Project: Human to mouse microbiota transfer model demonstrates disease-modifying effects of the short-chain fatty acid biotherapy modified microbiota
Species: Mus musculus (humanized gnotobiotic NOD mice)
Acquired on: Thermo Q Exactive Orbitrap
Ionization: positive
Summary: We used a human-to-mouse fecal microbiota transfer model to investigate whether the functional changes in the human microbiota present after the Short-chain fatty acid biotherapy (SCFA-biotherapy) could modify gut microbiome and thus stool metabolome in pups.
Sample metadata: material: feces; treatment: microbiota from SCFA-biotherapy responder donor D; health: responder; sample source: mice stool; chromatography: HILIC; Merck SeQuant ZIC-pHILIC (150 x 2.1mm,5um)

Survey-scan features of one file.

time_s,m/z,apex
222,300.290,1.5e6
222,555.283,1.4e6
222,478.356,1.4e6
222,681.481,1.4e6
222,173.118,1.2e6
222,155.107,1.2e6
222,473.327,1.1e6
223,324.290,5.3e6
223,295.192,3.0e6
223,553.340,2.9e6
223,488.240,2.3e6
223,547.352,2.3e6
223,313.201,1.7e6
223,345.243,1.7e6
223,431.315,1.5e6
223,790.491,1.3e6
223,179.144,1.1e6
223,159.066,1.1e6
224,149.024,1.8e6
224,317.211,1.5e6
224,614.888,1.4e6
224,592.875,1.1e6
225,287.222,2.8e6
225,396.275,2.7e6
225,514.360,1.9e6
225,269.212,1.8e6
225,724.953,1.4e6
225,344.243,1.2e6
225,411.167,1.2e6
225,558.400,1.1e6
225,555.354,1.1e6
225,277.181,2.6e6
225,680.926,1.5e6
225,354.174,1.3e6
226,501.308,2.1e6
226,474.360,1.6e6
226,636.901,1.4e6
226,177.055,1.4e6
226,392.254,1.3e6
226,459.313,1.2e6
226,349.238,1.2e6
226,459.629,1.1e6
227,396.148,5.4e6
227,416.255,2.8e6
227,498.284,2.6e6
227,592.374,2.4e6
227,702.408,2.1e6
227,724.451,1.9e6
227,382.169,1.6e6
227,554.339,1.4e6
227,237.149,1.3e6
227,491.374,1.2e6
227,562.359,1.2e6
227,223.097,1.1e6
228,265.181,1.1e6
229,337.213,2.3e6
229,647.510,1.5e6
229,514.372,1.3e6
230,158.154,2.8e6
230,326.233,2.4e6
230,223.170,1.4e6
230,195.102,1.3e6
231,658.412,2.4e6
231,557.298,2.1e6
231,317.244,2.0e6
231,467.304,1.9e6
231,394.261,1.5e6
231,582.344,1.3e6
232,484.268,4.6e6
232,568.342,4.4e6
232,550.343,2.8e6
232,358.270,2.5e6
232,614.386,2.4e6
232,469.332,2.3e6
232,228.196,2.3e6
232,319.191,1.9e6
232,456.318,1.7e6
232,475.343,1.5e6
232,384.214,1.4e6
232,460.244,1.3e6
232,681.428,1.1e6
233,445.289,2.7e6
233,570.360,2.2e6
233,702.940,1.6e6
234,412.270,3.1e6
234,378.238,2.4e6
234,544.343,1.5e6
234,573.298,1.3e6
234,409.333,1.1e6
234,530.370,1.1e6
235,784.491,1.6e6
235,561.292,1.6e6
235,633.352,1.5e6
235,353.208,1.4e6
235,358.132,1.4e6
235,429.307,1.3e6
236,406.235,2.3e6
236,548.352,2.2e6
236,379.246,2.1e6
236,551.346,1.1e6
237,480.308,2.4e6
237,414.194,2.1e6
237,584.325,2.0e6
237,599.373,1.4e6
237,490.356,1.2e6
237,542.326,1.2e6
237,287.198,1.2e6
238,524.371,3.8e6
238,151.097,2.6e6
238,569.339,2.3e6
238,525.272,1.5e6
238,511.330,1.3e6
238,872.542,1.1e6
239,518.327,1.7e6
239,740.464,1.7e6
239,503.990,1.5e6
239,267.159,1.1e6
240,508.370,1.2e6
240,485.273,1.1e6
241,482.324,1.5e6
241,458.372,1.5e6
241,398.275,1.3e6
241,828.517,1.3e6
241,375.330,1.2e6
241,507.368,1.1e6
241,323.198,1.1e6
242,412.179,4.3e6
243,585.292,3.3e6
243,363.196,3.1e6
243,163.133,2.9e6
243,438.298,2.2e6
243,249.149,1.8e6
243,462.260,1.8e6
243,309.280,1.5e6
243,264.181,1.4e6
243,587.306,1.2e6
243,229.144,4.5e6
243,344.258,4.0e6
243,339.253,3.7e6
243,696.437,1.8e6
243,503.288,1.7e6
243,109.101,1.6e6
243,217.108,1.5e6
243,489.358,1.5e6
243,456.357,1.1e6
243,842.486,1.1e6
244,234.149,4.1e6
244,497.346,4.0e6
244,478.293,2.5e6
244,352.224,2.1e6
244,652.413,1.9e6
244,480.344,1.8e6
244,398.327,1.1e6
245,289.238,2.3e6
245,608.387,2.0e6
245,233.133,1.2e6
246,288.290,3.4e6
246,523.361,2.7e6
246,374.229,2.6e6
246,355.250,2.4e6
246,353.232,2.3e6
246,564.359,2.0e6
246,291.174,1.9e6
247,226.181,2.4e6
247,253.217,2.2e6
247,213.149,1.8e6
247,436.245,1.6e6
247,586.296,1.3e6
247,545.337,1.1e6
248,464.313,1.8e6
248,341.211,1.7e6
248,388.270,1.3e6
248,428.361,1.1e6
249,422.311,4.5e6
249,521.343,4.4e6
249,341.269,3.9e6
249,303.230,3.1e6
249,337.237,3.0e6
249,335.222,2.0e6
249,452.277,1.8e6
249,534.301,1.6e6
249,316.322,1.3e6
249,501.309,1.2e6
249,399.197,1.2e6
250,589.302,2.7e6
250,305.249,2.2e6
250,284.295,1.5e6
251,333.264,4.4e6
251,441.202,2.3e6
251,433.332,1.6e6
251,349.179,1.6e6
252,533.298,4.5e6
252,282.280,3.3e6
252,841.482,2.2e6
252,371.242,1.6e6
252,519.283,1.5e6
252,492.235,1.3e6
252,345.182,1.3e6
253,321.243,2.6e6
253,478.255,2.0e6
